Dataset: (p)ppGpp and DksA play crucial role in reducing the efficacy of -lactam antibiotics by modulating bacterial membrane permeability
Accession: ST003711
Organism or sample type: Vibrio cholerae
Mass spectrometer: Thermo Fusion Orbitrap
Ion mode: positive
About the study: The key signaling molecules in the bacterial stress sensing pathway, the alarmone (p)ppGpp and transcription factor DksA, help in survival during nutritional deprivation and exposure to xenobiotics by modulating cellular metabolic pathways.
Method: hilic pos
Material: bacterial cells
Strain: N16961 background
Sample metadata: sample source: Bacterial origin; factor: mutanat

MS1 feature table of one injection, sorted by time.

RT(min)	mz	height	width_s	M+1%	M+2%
4.49	292.886	6.5e3	23	-	-
4.49	615.874	6.4e3	20	-	-
4.49	354.105	6.1e3	12	-	-
4.49	553.369	5.6e3	18	-	-
4.51	378.102	2.1e4	27	-	-
4.51	374.229	2.0e4	14	-	-
4.51	481.851	1.8e4	19	-	-
4.51	391.944	1.5e4	19	-	-
4.51	541.941	1.1e4	23	-	-
4.51	633.711	9.2e3	16	-	-
4.51	281.009	5.6e3	12	-	-
4.51	490.548	5.6e3	30	-	-
4.51	279.134	5.5e3	12	-	-
4.54	251.185	9.3e4	341	-	-
4.54	188.071	5.6e4	30	11	-
4.54	333.986	5.0e4	21	-	-
4.54	208.014	3.4e4	32	-	-
4.54	335.983	2.4e4	21	-	-
4.54	157.076	1.8e4	30	-	-
4.54	467.874	1.5e4	19	-	-
4.54	192.040	1.3e4	32	-	-
4.54	393.942	1.2e4	19	-	-
4.54	470.006	1.0e4	23	-	-
4.54	411.913	9.3e3	18	-	-
4.54	543.939	8.4e3	25	-	-
4.54	559.778	7.8e3	18	-	-
4.54	243.996	7.4e3	16	-	-
4.54	354.942	7.4e3	16	-	-
4.54	391.861	7.1e3	21	-	-
4.54	434.937	6.7e3	18	-	-
4.54	99.081	6.4e3	93	-	-
4.54	392.060	5.6e3	16	-	-
4.57	219.134	3.8e4	19	-	-
4.57	318.012	2.5e4	23	-	-
4.57	224.078	2.5e4	30	-	-
4.57	243.060	2.5e4	27	-	-
4.57	417.234	1.3e4	28	-	-
4.57	320.009	1.3e4	19	-	-
4.57	226.024	1.2e4	28	-	-
4.57	260.161	7.1e3	9	-	-
4.57	184.072	6.0e3	16	-	-
4.60	453.167	6.4e4	30	-	-
4.60	244.079	5.5e4	25	11	-
4.60	180.102	4.2e4	30	-	-
4.60	103.054	2.6e4	37	-	-
4.60	414.215	2.6e4	23	-	-
4.60	474.268	2.4e4	14	-	-
4.60	326.110	1.7e4	30	-	-
4.60	460.269	1.6e4	27	-	-
4.60	527.879	1.5e4	7	-	-
4.60	118.065	1.4e4	37	-	-
4.60	619.782	9.9e3	7	-	-
4.60	131.049	8.2e3	30	-	-
4.60	603.808	8.2e3	7	-	-
4.60	219.076	7.5e3	25	-	-
4.60	213.123	6.5e3	14	-	-
4.60	256.264	6.2e3	80	-	-
4.60	258.279	6.1e3	16	-	-
4.60	286.176	5.6e3	12	-	-
4.60	248.186	5.4e3	12	-	-
4.63	433.943	4.5e4	32	-	-
4.63	435.941	2.9e4	21	-	-
4.63	545.850	2.2e4	9	-	-
4.63	543.853	2.1e4	9	-	-
4.63	417.969	1.5e4	14	-	-
4.63	460.962	1.5e4	9	-	-
4.63	423.006	1.4e4	25	-	-
4.63	529.876	1.4e4	7	-	-
4.63	469.920	1.3e4	9	-	-
4.63	471.917	1.2e4	9	-	-
4.63	547.847	1.0e4	9	-	-
4.63	693.007	9.9e3	7	-	-
4.63	617.077	8.8e3	18	-	-
4.63	691.010	8.4e3	9	-	-
4.63	525.281	8.4e3	121	-	-
4.63	146.060	7.5e3	30	-	-
4.63	507.876	7.4e3	14	-	-
4.66	395.987	9.7e4	30	15	49
4.66	222.097	4.6e4	35	-	-
4.66	380.013	3.8e4	30	-	-
4.66	198.087	2.7e4	14	-	-
4.66	382.011	1.8e4	28	-	-
4.66	290.171	1.8e4	11	-	-
4.66	677.168	1.8e4	11	-	-
4.66	123.092	1.7e4	12	-	-
4.66	828.941	1.6e4	27	-	-
4.66	639.212	1.5e4	9	-	-
4.66	328.127	1.2e4	7	-	-
4.66	581.101	1.1e4	12	-	-
4.66	812.968	1.1e4	25	-	-
4.66	902.167	7.5e3	7	-	-
4.69	136.112	5.3e4	18	12	-
4.69	320.039	3.6e4	28	-	-
4.69	298.078	2.8e4	27	-	-
4.69	247.217	1.3e4	9	-	-
4.69	314.073	1.2e4	21	-	-
4.69	706.098	1.0e4	23	-	-
4.69	900.169	9.6e3	21	-	-
4.69	738.041	7.5e3	23	-	-
4.69	160.095	6.5e3	30	-	-
